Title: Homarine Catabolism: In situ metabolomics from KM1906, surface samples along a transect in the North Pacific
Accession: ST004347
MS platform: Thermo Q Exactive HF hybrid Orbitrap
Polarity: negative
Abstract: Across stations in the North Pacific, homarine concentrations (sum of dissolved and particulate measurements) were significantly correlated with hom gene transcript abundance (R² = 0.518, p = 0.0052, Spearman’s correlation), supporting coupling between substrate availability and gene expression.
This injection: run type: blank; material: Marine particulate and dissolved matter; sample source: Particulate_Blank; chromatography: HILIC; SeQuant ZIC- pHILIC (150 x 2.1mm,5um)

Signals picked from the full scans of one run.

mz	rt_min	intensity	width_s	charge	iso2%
163.062	14.86	2.1e5	5	-	-
148.051	14.86	1.9e5	5	-	-
134.035	14.86	1.6e5	5	-	-
159.067	14.86	1.5e5	12	-	-
108.019	14.86	8.3e4	7	-	-
146.024	14.89	8.3e4	9	-	-
80.011	14.92	6.0e4	7	-	-
212.235	14.95	1.8e5	16	-	-
237.124	14.95	7.5e4	16	-	-
135.944	14.97	2.0e5	20	-	-
155.999	14.98	1.3e5	11	-	-
273.883	15.01	1.8e5	27	-	-
103.998	15.01	1.4e5	24	-	-
95.951	15.01	8.4e4	25	-	-
88.003	15.03	6.5e4	6	-	-
170.027	15.03	6.2e4	7	-	-
283.637	15.03	5.8e4	16	-	-
61.017	15.04	1.9e5	5	-	-
237.871	15.04	1.8e5	37	-	-
249.970	15.04	8.6e4	14	-	-
240.871	15.06	3.0e5	28	-	-
65.013	15.06	2.7e5	8	-	-
107.043	15.06	1.6e5	18	-	-
107.024	15.06	1.6e5	12	-	-
136.891	15.06	1.1e5	42	-	-
173.082	15.06	1.1e5	13	-	-
97.010	15.06	7.6e4	11	-	-
103.039	15.06	4.9e4	8	-	-
337.833	15.07	7.2e4	5	-	-
63.961	15.07	5.8e4	10	-	-
196.903	15.09	1.6e5	31	-	-
238.870	15.10	1.8e5	42	-	-
234.872	15.10	1.7e5	33	-	-
227.031	15.10	1.2e5	15	-	-
87.008	15.10	8.5e4	41	-	-
157.051	15.12	1.9e5	10	-	-
88.987	15.12	1.9e5	55	-	-
121.040	15.12	1.1e5	17	-	-
123.993	15.12	5.3e4	15	-	-
123.947	15.12	5.3e4	13	-	-
196.909	15.13	8.4e4	18	-	-
162.893	15.13	8.3e4	9	-	-
86.024	15.15	1.9e5	17	-	-
81.045	15.15	1.9e5	11	-	-
110.035	15.15	1.6e5	21	-	-
212.018	15.15	1.4e5	43	-	-
111.055	15.15	1.3e5	24	-	-
108.019	15.15	1.2e5	18	-	-
210.972	15.15	9.7e4	52	-	-
274.888	15.15	8.4e4	23	-	-
67.029	15.15	6.8e4	14	-	-
110.043	15.15	6.0e4	11	-	-
61.001	15.16	2.7e5	10	-	-
236.870	15.16	1.3e5	34	-	-
239.871	15.16	1.2e5	19	-	-
102.988	15.16	7.9e4	34	-	-
192.911	15.18	2.0e5	72	-	-
134.035	15.18	1.5e5	14	-	-
114.019	15.18	9.2e4	27	-	-
111.019	15.18	6.6e4	22	-	-
91.029	15.19	4.2e5	28	-	-
145.051	15.21	3.9e5	14	-	-
68.013	15.21	2.8e5	10	-	-
134.894	15.21	2.8e5	72	-	-
148.051	15.21	2.6e5	15	-	-
92.024	15.21	2.4e5	36	-	-
82.029	15.21	2.3e5	10	-	-
136.051	15.21	2.1e5	22	-	-
66.008	15.21	2.0e5	9	-	-
95.024	15.21	1.4e5	15	-	-
124.051	15.21	1.2e5	20	-	-
147.067	15.21	1.1e5	21	-	-
177.077	15.21	1.1e5	29	-	-
96.008	15.21	9.3e4	35	-	-
85.028	15.21	8.2e4	34	-	-
115.003	15.21	7.6e4	32	-	-
96.712	15.21	7.3e4	5	-	-
160.051	15.21	6.1e4	6	-	-
82.040	15.22	1.6e5	28	-	-
350.861	15.22	9.8e4	32	-	-
137.035	15.22	8.2e4	20	-	-
99.019	15.22	6.8e4	10	-	-
138.913	15.22	6.2e4	22	-	-
214.080	15.24	4.3e5	25	-	-
242.873	15.24	1.1e5	43	-	-
97.207	15.24	7.4e4	6	-	-
316.862	15.24	6.5e4	8	-	-
128.967	15.25	1.1e5	46	-	-
74.024	15.25	8.0e4	44	-	-
296.870	15.25	5.9e4	7	-	-
212.132	15.27	1.3e5	19	-	-
112.998	15.27	9.7e4	25	-	-
135.960	15.28	8.2e4	61	-	-
133.984	15.30	4.3e5	54	-	-
227.027	15.31	1.1e5	18	-	-
146.071	15.33	9.6e4	33	-	-
253.922	15.33	7.1e4	14	-	-
200.986	15.34	8.6e4	15	-	-
135.944	15.37	3.1e5	23	-	-
143.070	15.37	6.2e4	26	-	-
162.893	15.37	5.7e4	7	-	-
130.040	15.39	2.1e5	35	-	-
196.928	15.39	2.0e5	16	-	-
198.078	15.39	1.2e5	22	-	-
172.062	15.39	8.6e4	13	-	-
274.888	15.39	8.2e4	15	-	-
144.056	15.39	7.6e4	15	-	-
336.834	15.40	7.3e4	10	-	-
63.961	15.40	7.2e4	11	-	-
123.985	15.40	4.9e4	16	-	-
133.051	15.42	1.4e5	13	-	-
212.017	15.42	1.2e5	16	-	-
96.941	15.42	8.6e4	24	-	-
61.036	15.42	6.9e4	15	-	-
325.185	15.42	5.4e4	7	-	-
124.009	15.43	5.0e4	9	-	-
135.035	15.45	5.3e4	11	-	-
194.930	15.46	4.5e5	120	-	-
61.001	15.46	2.3e5	11	-	-
172.007	15.46	6.0e4	10	-	-
108.936	15.46	4.7e4	9	-	-
227.057	15.48	8.9e4	46	-	-
80.011	15.48	7.5e4	18	-	-
164.939	15.49	6.0e4	6	-	-
196.885	15.49	5.1e4	13	-	-
131.035	15.51	2.7e5	5	-	-
118.040	15.51	2.3e5	11	-	-
163.062	15.51	2.3e5	6	-	-
121.051	15.51	2.2e5	6	-	-
159.067	15.51	1.9e5	13	-	-
122.035	15.51	1.7e5	15	-	-
150.066	15.51	1.7e5	19	-	-
156.000	15.51	1.5e5	9	-	-
147.067	15.51	1.4e5	11	-	-
186.078	15.51	1.2e5	37	-	-
162.066	15.51	1.2e5	5	-	-
187.062	15.51	9.4e4	15	-	-
137.035	15.51	8.7e4	16	-	-
121.040	15.51	7.1e4	8	-	-
125.035	15.51	6.5e4	6	-	-
149.046	15.51	6.1e4	5	-	-
136.051	15.52	2.3e5	5	-	-
105.045	15.52	2.2e5	20	-	-
171.067	15.52	2.1e5	16	-	-
120.056	15.52	2.0e5	5	-	-
90.009	15.52	1.4e5	8	-	-
175.062	15.52	1.3e5	5	-	-
93.008	15.52	1.0e5	7	-	-
116.949	15.52	8.3e4	29	-	-
133.040	15.52	7.2e4	11	-	-
156.999	15.52	6.0e4	4	-	-
189.077	15.54	9.1e4	39	-	-
258.874	15.54	7.1e4	13	-	-
190.073	15.54	6.4e4	7	-	-
325.184	15.56	4.7e4	5	-	-
118.926	15.59	1.1e5	73	-	-
237.124	15.60	6.8e4	27	-	-
316.890	15.60	6.3e4	12	-	-
143.070	15.62	6.7e4	14	-	-
61.001	15.63	2.8e5	10	-	-
253.922	15.63	6.1e4	11	-	-
112.998	15.65	5.3e4	7	-	-
134.035	15.68	2.4e5	5	-	-
211.912	15.68	1.6e5	9	-	-
96.909	15.68	9.1e4	14	-	-
274.881	15.68	6.1e4	9	-	-
155.999	15.69	1.5e5	15	-	-
227.202	15.69	5.5e4	9	-	-
133.984	15.71	4.0e5	15	-	-
141.000	15.71	2.0e5	13	-	-
61.017	15.71	1.6e5	12	-	-
212.017	15.71	9.9e4	6	-	-
196.910	15.71	6.2e4	24	-	-
103.039	15.71	4.6e4	11	-	-
99.925	15.72	1.3e5	7	-	-
216.909	15.74	5.6e4	5	-	-
93.008	15.75	8.8e4	6	-	-
97.040	15.75	7.0e4	9	-	-
117.928	15.77	3.8e5	69	-	-
117.018	15.77	9.6e4	45	-	-
154.913	15.77	5.3e4	8	-	-
93.017	15.80	5.2e4	7	-	-
88.003	15.83	6.1e4	36	-	-
114.933	15.84	1.9e5	62	-	-
96.976	15.86	4.5e5	17	-	-
98.966	15.86	1.6e5	70	-	-
272.854	15.86	6.9e4	5	-	-
99.019	15.87	7.2e4	7	-	-
135.960	15.87	6.4e4	5	-	-
283.630	15.87	5.0e4	10	-	-
61.017	15.90	2.6e5	7	-	-
212.236	15.90	1.4e5	17	-	-
227.023	15.90	1.1e5	24	-	-
80.011	15.90	7.4e4	18	-	-
96.008	15.92	1.0e5	29	-	-
135.035	15.92	7.9e4	31	-	-
157.011	15.93	1.2e5	17	-	-
114.019	15.93	8.0e4	34	-	-
112.998	15.95	9.7e4	14	-	-
67.029	15.95	8.6e4	16	-	-
84.019	15.95	8.0e4	14	-	-
150.030	15.95	7.8e4	10	-	-
173.046	15.95	7.7e4	14	-	-
109.941	15.95	7.3e4	27	-	-
96.908	15.95	5.8e4	8	-	-
110.043	15.95	5.2e4	8	-	-
254.919	15.96	7.4e4	39	-	-
102.988	15.96	6.3e4	43	-	-
234.923	15.98	7.1e4	32	-	-
207.953	15.99	6.9e4	6	-	-
86.024	16.01	1.8e5	14	-	-
61.036	16.01	8.1e4	19	-	-
151.039	16.01	7.8e4	6	-	-
134.071	16.01	6.6e4	12	-	-
212.131	16.02	1.3e5	41	-	-
93.019	16.02	7.7e4	13	-	-
97.963	16.02	6.4e4	17	-	-
146.071	16.04	7.3e4	14	-	-
80.011	16.04	6.5e4	4	-	-
145.051	16.05	3.9e5	6	-	-
92.024	16.05	3.0e5	8	-	-
136.051	16.05	2.5e5	8	-	-
122.035	16.05	2.1e5	19	-	-
107.024	16.05	1.9e5	5	-	-
124.051	16.05	1.8e5	12	-	-
159.067	16.05	1.6e5	7	-	-
108.019	16.05	1.2e5	8	-	-
149.046	16.05	8.6e4	14	-	-
198.078	16.05	8.2e4	7	-	-
123.905	16.05	5.2e4	8	-	-
123.929	16.05	4.9e4	9	-	-
155.999	16.07	1.5e5	15	-	-
112.998	16.07	6.9e4	19	-	-
141.000	16.08	2.6e5	77	-	-
137.035	16.08	9.6e4	10	-	-
164.939	16.08	6.9e4	32	-	-
173.082	16.08	6.4e4	8	-	-
69.008	16.08	5.4e4	8	-	-
206.163	16.08	5.3e4	13	-	-
135.982	16.11	1.3e5	21	-	-
103.039	16.11	6.1e4	14	-	-
71.013	16.11	5.4e4	8	-	-
252.921	16.14	1.8e5	119	-	-
238.879	16.14	6.0e4	5	-	-
214.080	16.16	4.5e5	144	-	-
174.937	16.16	7.1e4	33	-	-
212.017	16.17	1.4e5	30	-	-
314.866	16.19	6.4e4	21	-	-
63.961	16.20	6.1e4	26	-	-
61.001	16.22	1.4e5	7	-	-
90.009	16.22	1.4e5	15	-	-
96.056	16.22	6.4e4	5	-	-
116.949	16.23	7.2e4	30	-	-
133.984	16.25	4.5e5	27	-	-
109.941	16.26	8.4e4	12	-	-
253.922	16.26	6.2e4	23	-	-
95.975	16.26	4.7e4	18	-	-
227.020	16.28	8.5e4	10	-	-
212.132	16.29	1.3e5	43	-	-
80.011	16.29	6.8e4	40	-	-
133.040	16.32	8.6e4	20	-	-
234.923	16.32	8.0e4	33	-	-
157.086	16.32	6.7e4	11	-	-
190.073	16.34	1.1e5	32	-	-
119.024	16.34	9.3e4	16	-	-
128.034	16.34	6.7e4	54	-	-
67.029	16.34	6.4e4	7	-	-
249.970	16.34	6.0e4	5	-	-
219.175	16.34	5.4e4	13	-	-
256.236	16.35	1.2e5	26	-	-
227.057	16.37	1.1e5	55	-	-
135.035	16.37	7.5e4	14	-	-
256.947	16.37	6.4e4	10	-	-
283.630	16.37	5.7e4	19	-	-
212.018	16.38	1.1e5	5	-	-
185.083	16.38	4.6e4	12	-	-
123.901	16.40	1.1e5	30	-	-
110.043	16.41	8.9e4	17	-	-
191.093	16.41	6.0e4	11	-	-
143.070	16.41	5.0e4	4	-	-
61.998	16.43	2.0e5	192	-	-
94.992	16.43	5.5e4	7	-	-
95.024	16.44	2.1e5	9	-	-
165.018	16.44	1.4e5	17	-	-
160.062	16.44	7.0e4	7	-	-
123.019	16.44	6.9e4	12	-	-
69.008	16.46	1.2e5	7	-	-
99.019	16.46	1.1e5	16	-	-
84.019	16.46	6.4e4	29	-	-
94.003	16.46	5.7e4	12	-	-
115.003	16.46	5.3e4	11	-	-
100.039	16.46	5.2e4	21	-	-
209.009	16.47	1.7e5	13	-	-
63.961	16.47	5.8e4	8	-	-
136.978	16.47	5.5e4	10	-	-
112.998	16.49	7.1e4	11	-	-
67.029	16.49	7.1e4	5	-	-
200.986	16.49	5.7e4	7	-	-
164.082	16.50	5.9e4	15	-	-
117.018	16.52	8.3e4	45	-	-
102.988	16.52	5.7e4	12	-	-
108.039	16.54	7.2e4	10	-	-
227.014	16.55	1.0e5	45	-	-
164.939	16.55	6.8e4	27	-	-
138.937	16.57	2.2e5	38	-	-
92.024	16.60	4.2e5	6	-	-
65.013	16.60	4.2e5	5	-	-
136.051	16.60	4.0e5	4	-	-
82.029	16.60	3.9e5	7	-	-
66.009	16.60	3.1e5	6	-	-
81.045	16.60	2.8e5	5	-	-
82.040	16.60	2.6e5	6	-	-
107.024	16.60	2.5e5	5	-	-
110.035	16.60	2.4e5	5	-	-
157.051	16.60	2.4e5	4	-	-
108.019	16.60	2.3e5	6	-	-
124.051	16.60	2.0e5	6	-	-
162.066	16.60	2.0e5	4	-	-
111.055	16.60	1.9e5	5	-	-
175.062	16.60	1.9e5	4	-	-
186.078	16.60	1.9e5	17	-	-
99.925	16.60	1.7e5	19	-	-
121.040	16.60	1.5e5	5	-	-
149.046	16.60	1.5e5	6	-	-
114.019	16.60	1.3e5	8	-	-
212.017	16.60	1.2e5	57	-	-
191.093	16.60	9.4e4	7	-	-
127.050	16.60	6.8e4	12	-	-
201.078	16.60	6.6e4	12	-	-
135.035	16.60	5.3e4	10	-	-
131.035	16.61	3.2e5	4	-	-
65.997	16.61	2.8e5	4	-	-
150.030	16.61	9.4e4	5	-	-
165.077	16.61	6.9e4	14	-	-
316.890	16.63	7.1e4	18	-	-
61.001	16.64	2.8e5	25	-	-
118.926	16.64	1.6e5	20	-	-
157.000	16.64	5.5e4	20	-	-
136.891	16.66	1.1e5	20	-	-
134.894	16.67	2.8e5	17	-	-
192.911	16.67	2.3e5	21	-	-
273.883	16.67	1.4e5	19	-	-
350.861	16.67	9.4e4	21	-	-
196.903	16.69	1.7e5	24	-	-
100.039	16.69	6.8e4	14	-	-
176.895	16.69	6.1e4	5	-	-
216.853	16.69	5.4e4	13	-	-
162.066	16.72	2.4e5	6	-	-
161.046	16.72	1.5e5	5	-	-
116.024	16.72	1.1e5	37	-	-
96.056	16.72	9.5e4	24	-	-
201.078	16.72	8.8e4	8	-	-
161.082	16.72	8.4e4	8	-	-
200.094	16.72	6.7e4	16	-	-
110.043	16.72	6.2e4	14	-	-
89.013	16.72	6.1e4	14	-	-
165.041	16.72	5.7e4	6	-	-
112.998	16.72	4.7e4	10	-	-
105.045	16.73	3.5e5	6	-	-
121.051	16.73	3.5e5	7	-	-
122.035	16.73	3.4e5	6	-	-
110.035	16.73	2.6e5	9	-	-
111.019	16.73	1.2e5	11	-	-
216.089	16.73	9.5e4	25	-	-
108.056	16.73	8.6e4	18	-	-
196.910	16.73	6.8e4	17	-	-
114.933	16.75	2.6e5	21	-	-
82.040	16.75	2.4e5	3	-	-
66.009	16.75	1.7e5	11	-	-
138.066	16.75	1.6e5	15	-	-
139.050	16.75	9.5e4	6	-	-
94.029	16.75	8.7e4	17	-	-
212.240	16.75	7.1e4	15	-	-
234.923	16.75	6.9e4	25	-	-
76.997	16.75	6.7e4	6	-	-
142.962	16.75	6.0e4	36	-	-
219.175	16.75	5.4e4	6	-	-
135.055	16.76	8.7e4	17	-	-
254.919	16.76	8.1e4	16	-	-
165.077	16.76	6.8e4	11	-	-
253.922	16.76	6.5e4	16	-	-
228.089	16.76	6.1e4	11	-	-
116.949	16.78	7.2e4	18	-	-
157.086	16.80	5.2e4	15	-	-
131.035	16.81	3.9e5	4	-	-
120.056	16.81	3.9e5	9	-	-
121.051	16.81	3.9e5	5	-	-
118.040	16.81	3.6e5	4	-	-
130.040	16.81	3.5e5	4	-	-
157.051	16.81	3.3e5	4	-	-
171.067	16.81	3.2e5	4	-	-
150.066	16.81	3.1e5	9	-	-
175.062	16.81	2.5e5	9	-	-
147.067	16.81	2.4e5	9	-	-
146.035	16.81	8.7e4	49	-	-
108.039	16.81	7.2e4	16	-	-
143.070	16.81	5.5e4	19	-	-
93.017	16.86	4.8e4	5	-	-
100.984	16.87	2.1e5	178	-	-
112.936	16.89	1.2e5	27	-	-
